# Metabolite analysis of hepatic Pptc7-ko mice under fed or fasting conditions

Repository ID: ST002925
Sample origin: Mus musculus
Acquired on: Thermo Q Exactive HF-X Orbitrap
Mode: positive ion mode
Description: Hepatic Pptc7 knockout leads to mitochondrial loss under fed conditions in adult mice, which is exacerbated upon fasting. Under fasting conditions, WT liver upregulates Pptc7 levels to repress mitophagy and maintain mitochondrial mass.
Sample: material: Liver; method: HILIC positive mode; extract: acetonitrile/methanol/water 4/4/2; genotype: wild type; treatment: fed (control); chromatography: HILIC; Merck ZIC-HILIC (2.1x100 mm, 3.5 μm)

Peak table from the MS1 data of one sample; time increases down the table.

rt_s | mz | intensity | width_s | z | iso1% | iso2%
612 | 234.0424 | 3.2e5 | 3 | - | - | -
613 | 344.2061 | 3.7e6 | 3 | 1 | 18 | -
613 | 367.1492 | 1.4e6 | 3 | - | - | -
613 | 148.0966 | 1.4e6 | 4 | - | - | -
613 | 596.0760 | 1.4e6 | 3 | 1 | 17 | -
613 | 758.5685 | 1.2e6 | 6 | 1 | 33 | -
613 | 861.1600 | 1.1e6 | 3 | 1 | 27 | -
613 | 124.0869 | 9.8e5 | 6 | - | - | -
613 | 597.1231 | 8.7e5 | 4 | - | - | -
613 | 282.0997 | 8.7e5 | 5 | - | - | -
613 | 144.0653 | 5.9e5 | 4 | - | - | -
613 | 117.0660 | 5.8e5 | 4 | - | - | -
613 | 435.0706 | 5.0e5 | 3 | - | - | -
613 | 378.1321 | 3.3e5 | 3 | - | - | -
613 | 212.0944 | 2.4e6 | 6 | - | - | -
613 | 188.1026 | 1.7e6 | 5 | - | - | -
613 | 161.0918 | 1.6e6 | 3 | - | - | -
613 | 164.0915 | 1.1e6 | 3 | - | - | -
613 | 596.2159 | 1.1e6 | 3 | - | - | -
613 | 160.1079 | 6.1e5 | 4 | - | - | -
613 | 722.1367 | 4.2e5 | 3 | - | - | -
613 | 547.1805 | 4.2e5 | 3 | - | - | -
613 | 337.1069 | 4.1e5 | 3 | - | - | -
613 | 308.0905 | 3.1e5 | 8 | - | - | -
613 | 247.0931 | 3.1e5 | 3 | - | - | -
614 | 127.0502 | 2.9e6 | 3 | 1 | 5 | -
614 | 346.2218 | 2.3e6 | 3 | 1 | 20 | -
614 | 780.5497 | 2.0e6 | 3 | - | - | -
614 | 157.0606 | 2.0e6 | 14 | - | - | -
614 | 81.0452 | 8.7e5 | 5 | - | - | -
614 | 332.0378 | 8.0e5 | 6 | - | - | -
614 | 284.0797 | 5.0e5 | 6 | - | - | -
614 | 122.0713 | 4.4e5 | 3 | - | - | -
614 | 257.1465 | 4.3e5 | 2 | - | - | -
614 | 88.0220 | 4.0e5 | 3 | - | - | -
614 | 174.0871 | 3.8e5 | 3 | - | - | -
614 | 807.5694 | 3.8e5 | 3 | - | - | -
614 | 139.1227 | 3.5e5 | 25 | - | - | -
614 | 217.1544 | 3.2e5 | 2 | - | - | -
614 | 134.1174 | 2.9e6 | 15 | - | - | -
614 | 245.0627 | 2.8e6 | 2 | - | - | -
614 | 100.0872 | 7.9e5 | 3 | - | - | -
614 | 147.0761 | 3.5e5 | 4 | - | - | -
614 | 176.1279 | 3.5e5 | 7 | - | - | -
614 | 289.1752 | 3.4e5 | 5 | - | - | -
615 | 104.9925 | 1.2e6 | 4 | - | - | -
615 | 922.2199 | 5.6e5 | 4 | - | - | -
615 | 288.2891 | 5.0e5 | 12 | - | - | -
615 | 130.1589 | 4.3e5 | 31 | - | - | -
615 | 74.0970 | 1.7e6 | 14 | - | - | -
615 | 222.0545 | 1.5e6 | 27 | 1 | 10 | -
615 | 102.0916 | 1.4e6 | 12 | - | - | -
615 | 542.0677 | 8.3e5 | 4 | 1 | 20 | -
615 | 133.1051 | 4.6e5 | 4 | - | - | -
615 | 167.0734 | 4.0e5 | 11 | - | - | -
616 | 165.0507 | 1.6e6 | 27 | - | - | -
616 | 144.9819 | 1.1e6 | 8 | - | - | -
616 | 225.2069 | 9.4e5 | 29 | - | - | -
616 | 852.1790 | 7.7e5 | 4 | 1 | 29 | -
616 | 126.1025 | 6.6e5 | 4 | - | - | -
616 | 222.0045 | 5.5e5 | 7 | - | - | -
616 | 146.9801 | 5.1e5 | 10 | - | - | -
616 | 680.4790 | 4.5e5 | 30 | 1 | 59 | -
616 | 69.0453 | 4.0e5 | 9 | - | - | -
616 | 111.0555 | 3.6e5 | 17 | - | - | -
616 | 206.0771 | 3.5e5 | 26 | - | - | -
616 | 113.1075 | 3.3e5 | 19 | - | - | -
617 | 105.0426 | 3.7e6 | 7 | 1 | 5 | -
617 | 140.0017 | 5.0e5 | 28 | - | - | -
617 | 196.0966 | 2.5e6 | 5 | 1 | 10 | 5
617 | 274.2735 | 1.0e6 | 30 | - | - | -
617 | 100.0872 | 8.9e5 | 3 | - | - | -
617 | 146.0186 | 5.8e5 | 10 | - | - | -
617 | 708.5112 | 3.3e5 | 8 | 1 | 60 | -
618 | 86.0605 | 1.2e6 | 5 | - | - | -
618 | 133.0688 | 9.4e5 | 5 | - | - | -
618 | 178.1071 | 8.3e5 | 7 | - | - | -
618 | 147.0762 | 5.4e5 | 6 | - | - | -
619 | 245.0628 | 1.7e6 | 3 | - | - | -
619 | 245.1492 | 1.2e6 | 4 | 1 | 10 | -
619 | 372.0829 | 1.1e6 | 5 | 1 | 16 | -
619 | 360.2008 | 2.4e6 | 4 | 1 | 17 | -
619 | 688.1131 | 1.8e6 | 4 | 1 | 24 | 7
619 | 247.1284 | 1.6e6 | 5 | - | - | -
619 | 70.0657 | 1.6e6 | 5 | 1 | 6 | -
619 | 378.1500 | 1.2e6 | 5 | 1 | 12 | -
619 | 316.2114 | 4.9e5 | 4 | - | - | -
619 | 114.0915 | 3.1e5 | 7 | - | - | -
620 | 400.1319 | 9.2e5 | 4 | 1 | 14 | -
620 | 161.0918 | 9.0e5 | 4 | - | - | -
620 | 140.0680 | 2.4e6 | 7 | 1 | 5 | -
620 | 211.0120 | 2.0e6 | 5 | - | - | -
620 | 316.9819 | 1.6e6 | 2 | - | - | -
620 | 185.9595 | 1.6e6 | 7 | - | - | -
620 | 197.0894 | 1.2e6 | 5 | - | - | -
620 | 463.9785 | 1.1e6 | 4 | - | - | -
620 | 332.9556 | 6.6e5 | 4 | - | - | -
620 | 664.1155 | 6.1e5 | 4 | 1 | 28 | -
620 | 610.9744 | 5.7e5 | 4 | - | - | -
620 | 780.5503 | 5.5e5 | 4 | - | - | -
620 | 97.0764 | 4.6e5 | 13 | - | - | -
620 | 138.0549 | 4.3e5 | 17 | - | - | -
620 | 84.0449 | 3.6e5 | 5 | - | - | -
621 | 123.0553 | 2.2e6 | 10 | 1 | 7 | -
621 | 838.1632 | 1.4e6 | 3 | 1 | 34 | 12
621 | 359.2030 | 6.3e5 | 4 | - | - | -
621 | 105.0742 | 6.3e5 | 2 | - | - | -
621 | 371.1127 | 4.9e5 | 5 | - | - | -
621 | 164.0292 | 4.5e5 | 4 | - | - | -
621 | 246.1446 | 3.4e5 | 5 | - | - | -
621 | 186.0734 | 3.3e5 | 8 | - | - | -
621 | 187.0710 | 3.1e5 | 4 | - | - | -
622 | 105.0426 | 2.6e6 | 10 | - | - | -
622 | 255.0971 | 1.6e6 | 8 | 1 | 12 | -
622 | 664.4560 | 1.2e6 | 34 | - | - | -
622 | 164.0916 | 6.7e5 | 7 | - | - | -
622 | 245.0740 | 4.0e5 | 4 | - | - | -
622 | 766.5159 | 3.3e5 | 5 | 1 | 59 | -
622 | 257.1239 | 8.8e5 | 7 | 1 | 13 | -
622 | 91.0523 | 4.3e5 | 2 | - | - | -
622 | 215.0693 | 3.8e5 | 5 | - | - | -
623 | 120.0476 | 8.1e5 | 8 | - | - | -
623 | 234.0766 | 3.9e5 | 7 | - | - | -
624 | 138.0579 | 2.1e6 | 8 | - | - | -
624 | 752.5001 | 1.4e6 | 5 | 1 | 48 | 12
624 | 134.0187 | 9.8e5 | 5 | - | - | -
624 | 377.1218 | 8.5e5 | 5 | 1 | 16 | -
624 | 312.1048 | 6.6e5 | 4 | - | - | -
624 | 365.1048 | 6.1e5 | 6 | - | - | -
624 | 685.4345 | 4.6e5 | 12 | - | - | -
625 | 367.1428 | 1.5e6 | 5 | 1 | 16 | -
625 | 276.1259 | 8.9e5 | 4 | 1 | 15 | -
625 | 473.2639 | 5.2e5 | 16 | 1 | 30 | -
625 | 246.0790 | 4.6e5 | 5 | - | - | -
625 | 342.1905 | 3.4e5 | 5 | 1 | 18 | -
625 | 663.4526 | 2.7e6 | 31 | - | - | -
625 | 721.5058 | 1.5e6 | 20 | 1 | 44 | 11
625 | 217.1179 | 5.1e5 | 4 | - | - | -
625 | 348.0699 | 3.8e5 | 4 | - | - | -
625 | 415.0944 | 3.3e5 | 4 | - | - | -
626 | 310.0561 | 3.1e6 | 7 | 1 | 10 | -
626 | 162.1122 | 1.0e6 | 7 | - | - | -
626 | 332.0380 | 4.9e5 | 7 | - | - | -
626 | 150.1122 | 3.4e5 | 28 | - | - | -
626 | 326.0300 | 3.3e5 | 6 | - | - | -
626 | 575.1411 | 6.9e5 | 4 | 1 | 25 | -
626 | 597.1233 | 3.9e5 | 6 | - | - | -
626 | 157.1697 | 3.6e5 | 25 | - | - | -
627 | 252.0531 | 3.6e5 | 6 | - | - | -
628 | 326.1075 | 1.6e6 | 5 | 1 | 10 | -
628 | 290.0864 | 1.2e6 | 5 | 1 | 13 | -
628 | 348.0893 | 6.4e5 | 5 | - | - | -
628 | 419.1432 | 6.3e5 | 3 | - | - | -
628 | 308.0980 | 6.1e5 | 4 | - | - | -
628 | 441.1252 | 4.4e5 | 4 | - | - | -
628 | 272.0791 | 4.1e5 | 5 | - | - | -
628 | 322.1061 | 3.1e6 | 5 | 1 | 15 | 5
628 | 132.4491 | 1.4e6 | 2 | - | - | -
628 | 131.7056 | 1.3e6 | 4 | - | - | -
628 | 794.5216 | 9.1e5 | 6 | 1 | 45 | -
628 | 249.1538 | 7.3e5 | 7 | - | - | -
628 | 344.0878 | 5.7e5 | 4 | - | - | -
628 | 115.0504 | 3.7e5 | 6 | - | - | -
629 | 136.0479 | 2.4e6 | 5 | - | - | -
629 | 185.9595 | 9.5e5 | 7 | - | - | -
629 | 316.9818 | 8.2e5 | 7 | - | - | -
629 | 170.0322 | 6.8e5 | 5 | - | - | -
629 | 176.0405 | 3.6e5 | 4 | - | - | -
630 | 131.9770 | 2.0e6 | 4 | - | - | -
630 | 210.0538 | 5.7e5 | 7 | - | - | -
630 | 267.1368 | 4.5e5 | 4 | - | - | -
630 | 309.1287 | 4.3e5 | 4 | - | - | -
630 | 297.1109 | 3.9e5 | 4 | - | - | -
630 | 330.1904 | 3.7e5 | 8 | - | - | -
630 | 665.4591 | 3.6e5 | 29 | - | - | -
630 | 546.2802 | 3.4e5 | 5 | - | - | -
631 | 204.1591 | 3.2e6 | 5 | 1 | 12 | -
631 | 134.1174 | 2.0e6 | 15 | 1 | 10 | -
631 | 126.1026 | 1.3e6 | 21 | - | - | -
631 | 780.5497 | 4.3e5 | 9 | - | - | -
631 | 365.1134 | 4.0e5 | 3 | - | - | -
631 | 222.0046 | 4.0e5 | 10 | - | - | -
631 | 227.1247 | 3.8e5 | 8 | - | - | -
631 | 244.2631 | 3.3e5 | 28 | - | - | -
631 | 132.1016 | 9.7e5 | 10 | - | - | -
631 | 143.0813 | 9.0e5 | 5 | - | - | -
631 | 230.2475 | 5.2e5 | 12 | - | - | -
631 | 116.1072 | 4.9e5 | 9 | - | - | -
631 | 380.1113 | 3.5e5 | 5 | - | - | -
631 | 109.0762 | 3.2e5 | 25 | - | - | -
632 | 384.0885 | 1.3e6 | 5 | 1 | 18 | -
632 | 176.1278 | 1.2e6 | 5 | - | - | -
632 | 120.0809 | 3.9e5 | 14 | - | - | -
632 | 74.0970 | 1.5e6 | 8 | - | - | -
632 | 217.1180 | 1.1e6 | 4 | - | - | -
632 | 104.0709 | 9.7e5 | 10 | - | - | -
632 | 111.0919 | 4.9e5 | 32 | - | - | -
633 | 148.0965 | 1.6e6 | 5 | - | - | -
633 | 90.0917 | 5.6e5 | 19 | - | - | -
634 | 212.0525 | 1.5e6 | 3 | 1 | 8 | -
634 | 138.0579 | 1.5e6 | 7 | - | - | -
634 | 174.1122 | 9.9e5 | 7 | - | - | -
634 | 116.1071 | 5.3e5 | 7 | - | - | -
634 | 191.1022 | 5.0e5 | 4 | - | - | -
634 | 120.0476 | 4.9e5 | 7 | - | - | -
634 | 201.0367 | 3.8e5 | 2 | - | - | -
634 | 190.0705 | 3.4e5 | 4 | - | - | -
634 | 105.0426 | 2.5e6 | 7 | - | - | -
634 | 215.0958 | 6.7e5 | 5 | - | - | -
634 | 118.1227 | 5.9e5 | 30 | - | - | -
634 | 289.1184 | 3.5e5 | 3 | - | - | -
634 | 253.0651 | 3.3e5 | 5 | - | - | -
635 | 184.0900 | 2.9e6 | 4 | 1 | 8 | -
635 | 283.0829 | 1.2e6 | 4 | - | - | -
635 | 199.1009 | 1.2e6 | 4 | - | - | -
635 | 198.0692 | 1.2e6 | 5 | - | - | -
635 | 316.9817 | 5.2e5 | 3 | - | - | -
635 | 168.1128 | 5.1e5 | 6 | - | - | -
635 | 206.0847 | 4.6e5 | 5 | - | - | -
635 | 234.0768 | 3.2e5 | 4 | - | - | -
635 | 479.1499 | 3.7e6 | 3 | 1 | 19 | -
635 | 411.1623 | 2.2e6 | 3 | 1 | 20 | 9
635 | 246.0904 | 2.1e6 | 5 | - | - | -
635 | 228.0975 | 2.0e6 | 4 | - | - | -
635 | 497.1395 | 1.2e6 | 3 | 1 | 20 | -
635 | 228.0799 | 1.2e6 | 5 | - | - | -
635 | 227.1136 | 8.4e5 | 5 | - | - | -
635 | 361.1644 | 7.9e5 | 5 | - | - | -
635 | 243.0906 | 7.9e5 | 4 | - | - | -
635 | 259.0854 | 7.5e5 | 5 | - | - | -
635 | 832.1135 | 6.4e5 | 3 | - | - | -
635 | 92.0167 | 6.2e5 | 2 | - | - | -
635 | 710.2535 | 6.1e5 | 2 | - | - | -
635 | 297.1439 | 6.1e5 | 6 | 1 | 22 | -
635 | 229.8672 | 5.9e5 | 3 | - | - | -
635 | 230.3209 | 5.8e5 | 4 | - | - | -
635 | 201.1166 | 5.7e5 | 5 | - | - | -
635 | 220.1052 | 5.4e5 | 4 | - | - | -
635 | 341.1701 | 5.1e5 | 4 | - | - | -
635 | 208.0874 | 5.1e5 | 3 | - | - | -
635 | 102.0665 | 4.7e5 | 4 | - | - | -
635 | 271.1396 | 4.5e5 | 4 | - | - | -
635 | 253.0747 | 4.3e5 | 4 | - | - | -
635 | 337.0886 | 4.0e5 | 3 | - | - | -
635 | 174.0306 | 3.5e5 | 3 | - | - | -
635 | 475.1785 | 3.3e5 | 3 | - | - | -
635 | 162.0871 | 3.2e5 | 7 | - | - | -
635 | 200.0849 | 3.1e5 | 4 | - | - | -
635 | 157.0969 | 3.1e5 | 7 | - | - | -
636 | 127.0324 | 3.6e6 | 5 | 1 | 6 | 5
636 | 231.0927 | 1.8e6 | 5 | - | - | -
636 | 381.1366 | 1.3e6 | 3 | - | - | -
636 | 229.1292 | 9.4e5 | 5 | - | - | -
636 | 233.1125 | 7.4e5 | 5 | - | - | -
636 | 517.1889 | 7.0e5 | 3 | - | - | -
636 | 320.0903 | 5.8e5 | 5 | - | - | -
636 | 688.2734 | 5.4e5 | 3 | - | - | -
636 | 473.1629 | 5.3e5 | 3 | - | - | -
636 | 686.2561 | 5.1e5 | 3 | - | - | -
636 | 398.0945 | 4.2e5 | 4 | - | - | -
636 | 255.0835 | 4.0e5 | 4 | - | - | -
636 | 347.1489 | 2.0e6 | 3 | - | - | -
636 | 379.1209 | 1.8e6 | 3 | 1 | 13 | -
636 | 100.0872 | 1.7e6 | 20 | - | - | -
636 | 305.1270 | 1.1e6 | 3 | - | - | -
636 | 349.0991 | 9.2e5 | 3 | 1 | 19 | -
636 | 159.0762 | 7.5e5 | 6 | - | - | -
636 | 291.0979 | 5.8e5 | 3 | - | - | -
636 | 212.1026 | 4.7e5 | 6 | - | - | -
636 | 310.1147 | 4.7e5 | 3 | - | - | -
636 | 378.1155 | 4.6e5 | 6 | - | - | -
636 | 541.2046 | 4.6e5 | 2 | - | - | -
636 | 95.0607 | 4.4e5 | 10 | - | - | -
636 | 413.1783 | 3.5e5 | 4 | - | - | -
636 | 490.1895 | 3.2e5 | 3 | - | - | -
636 | 153.9907 | 3.2e5 | 3 | - | - | -
637 | 229.0877 | 3.8e6 | 3 | 2 | 17 | -
637 | 312.1158 | 2.9e6 | 4 | 1 | 12 | -
637 | 154.1336 | 1.5e6 | 4 | 1 | 12 | -
637 | 303.1115 | 1.3e6 | 4 | - | - | -
637 | 245.0831 | 1.2e6 | 6 | - | - | -
637 | 301.0959 | 1.0e6 | 5 | - | - | -
637 | 789.1662 | 8.6e5 | 3 | 1 | 40 | -
637 | 185.0978 | 5.5e5 | 3 | - | - | -
637 | 232.1174 | 4.2e5 | 3 | - | - | -
637 | 420.1064 | 4.1e5 | 3 | - | - | -
637 | 406.1204 | 4.0e5 | 3 | - | - | -
637 | 478.1416 | 3.3e5 | 4 | - | - | -
638 | 269.1160 | 2.9e6 | 3 | 1 | 11 | -
638 | 92.0169 | 2.5e6 | 3 | - | - | -
638 | 151.0534 | 1.6e6 | 4 | - | - | -
638 | 212.0947 | 1.2e6 | 9 | - | - | -
638 | 119.0582 | 8.0e5 | 3 | - | - | -
638 | 111.0266 | 7.4e5 | 3 | - | - | -
638 | 277.0960 | 5.0e5 | 6 | - | - | -
638 | 604.0416 | 3.9e5 | 3 | - | - | -
638 | 101.0349 | 3.8e5 | 3 | - | - | -
638 | 114.0914 | 3.6e5 | 8 | - | - | -
638 | 136.0616 | 3.0e6 | 5 | 1 | 5 | -
638 | 582.0601 | 2.9e6 | 4 | 1 | 18 | 7
638 | 116.0707 | 2.4e6 | 8 | - | - | -
638 | 188.0040 | 1.0e6 | 3 | - | - | -
638 | 130.0974 | 6.8e5 | 5 | - | - | -
638 | 274.1102 | 5.7e5 | 5 | - | - | -
638 | 376.1528 | 4.0e5 | 3 | - | - | -
638 | 180.1228 | 3.5e5 | 5 | - | - | -
639 | 349.1169 | 2.5e6 | 5 | 1 | 13 | -
639 | 157.0606 | 1.7e6 | 9 | - | - | -
639 | 717.1075 | 1.5e6 | 2 | 1 | 30 | -
639 | 174.0871 | 1.3e6 | 3 | - | - | -
639 | 273.1076 | 1.2e6 | 3 | - | - | -
639 | 124.0870 | 1.0e6 | 25 | - | - | -
639 | 348.0697 | 1.0e6 | 4 | - | - | -
639 | 164.0915 | 8.6e5 | 4 | - | - | -
639 | 247.0934 | 7.5e5 | 3 | - | - | -
639 | 227.1024 | 7.5e5 | 3 | - | - | -
639 | 161.0917 | 7.3e5 | 4 | - | - | -
639 | 224.1125 | 5.8e5 | 7 | - | - | -
639 | 182.0843 | 4.6e5 | 3 | - | - | -
639 | 652.0513 | 4.4e5 | 3 | - | - | -
639 | 100.0760 | 4.3e5 | 7 | - | - | -
639 | 708.5106 | 4.0e5 | 3 | 1 | 62 | -
639 | 215.1023 | 4.0e5 | 5 | - | - | -
639 | 433.1745 | 3.7e5 | 2 | - | - | -
639 | 277.1389 | 3.7e5 | 3 | - | - | -
639 | 401.2135 | 3.4e5 | 8 | - | - | -
639 | 393.1681 | 3.2e5 | 4 | - | - | -
639 | 630.0698 | 2.9e6 | 3 | 1 | 19 | -
639 | 291.1182 | 2.1e6 | 3 | 1 | 10 | -
639 | 344.0903 | 2.0e6 | 3 | - | - | -
639 | 318.1653 | 8.1e5 | 3 | - | - | -
639 | 266.1229 | 7.2e5 | 3 | - | - | -
639 | 422.0351 | 7.1e5 | 3 | - | - | -
639 | 625.1139 | 6.9e5 | 3 | - | - | -
639 | 132.0656 | 6.5e5 | 5 | - | - | -
639 | 175.1075 | 5.1e5 | 4 | - | - | -
639 | 460.2684 | 3.3e5 | 3 | - | - | -
640 | 144.0653 | 2.1e6 | 4 | - | - | -
640 | 405.0087 | 1.6e6 | 3 | - | - | -
640 | 96.0447 | 1.0e6 | 5 | - | - | -
640 | 168.0652 | 9.2e5 | 3 | - | - | -
640 | 126.0549 | 9.0e5 | 4 | - | - | -
640 | 234.1696 | 7.2e5 | 6 | - | - | -
640 | 867.1612 | 4.9e5 | 3 | - | - | -
640 | 76.0214 | 4.8e5 | 4 | - | - | -
640 | 97.0287 | 3.6e5 | 3 | - | - | -
640 | 148.0601 | 3.3e5 | 3 | - | - | -
640 | 247.1654 | 3.2e5 | 5 | - | - | -
640 | 937.1523 | 9.0e5 | 4 | 1 | 27 | -
640 | 98.0604 | 3.4e5 | 5 | - | - | -
642 | 470.1432 | 3.7e6 | 6 | 1 | 18 | -
642 | 169.9855 | 2.4e6 | 2 | - | - | -
642 | 754.1568 | 1.5e6 | 3 | 1 | 20 | -
642 | 79.9902 | 1.1e6 | 2 | - | - | -
642 | 146.6403 | 9.8e5 | 7 | - | - | -
642 | 177.0325 | 8.5e5 | 6 | - | - | -
642 | 190.1257 | 4.9e5 | 8 | - | - | -
642 | 156.0418 | 4.4e5 | 2 | - | - | -
642 | 712.0911 | 4.2e5 | 2 | - | - | -
642 | 758.5676 | 3.5e5 | 9 | - | - | -
642 | 76.0219 | 2.0e6 | 5 | - | - | -
642 | 291.0639 | 1.9e6 | 5 | - | - | -
642 | 637.1564 | 1.7e6 | 5 | - | - | -
642 | 306.7719 | 1.6e6 | 5 | - | - | -
642 | 309.4179 | 1.5e6 | 5 | - | - | -
642 | 306.0746 | 9.6e5 | 6 | - | - | -
642 | 386.0679 | 9.1e5 | 6 | - | - | -
642 | 653.1210 | 7.7e5 | 5 | - | - | -
642 | 340.0804 | 4.9e5 | 5 | - | - | -
642 | 225.0533 | 4.3e5 | 8 | - | - | -
642 | 144.0110 | 3.8e5 | 4 | - | - | -
643 | 162.0216 | 3.3e6 | 5 | - | - | -
643 | 245.0587 | 1.6e6 | 5 | - | - | -
643 | 142.0320 | 1.4e6 | 5 | - | - | -
643 | 131.0470 | 1.3e6 | 5 | - | - | -
643 | 147.5139 | 1.2e6 | 7 | - | - | -
643 | 80.0500 | 9.4e5 | 7 | - | - | -
643 | 116.0165 | 9.1e5 | 4 | - | - | -
643 | 307.7444 | 8.7e5 | 7 | - | - | -
643 | 130.4133 | 5.6e5 | 7 | - | - | -
643 | 307.8058 | 4.7e5 | 4 | - | - | -
643 | 88.0220 | 3.3e5 | 5 | - | - | -
643 | 308.3725 | 3.1e5 | 5 | - | - | -
643 | 102.0552 | 2.8e6 | 7 | - | - | -
643 | 308.4414 | 1.6e6 | 5 | - | - | -
643 | 613.1587 | 1.4e6 | 4 | 1 | 31 | -
643 | 290.0800 | 1.2e6 | 5 | - | - | -
643 | 129.6873 | 4.9e5 | 7 | - | - | -
643 | 922.2559 | 4.5e5 | 3 | - | - | -
644 | 307.7353 | 1.1e6 | 4 | - | - | -
644 | 125.0710 | 9.8e5 | 7 | - | - | -
644 | 311.0981 | 9.6e5 | 5 | - | - | -
644 | 638.1582 | 4.7e5 | 4 | - | - | -
644 | 322.0692 | 3.4e5 | 7 | - | - | -
645 | 292.1021 | 3.7e5 | 4 | - | - | -
645 | 146.9592 | 1.4e6 | 4 | - | - | -
645 | 809.5210 | 1.1e6 | 8 | 1 | 47 | -
645 | 218.1383 | 1.1e6 | 8 | - | - | -
645 | 310.1119 | 9.1e5 | 2 | - | - | -
645 | 203.1388 | 6.3e5 | 7 | - | - | -
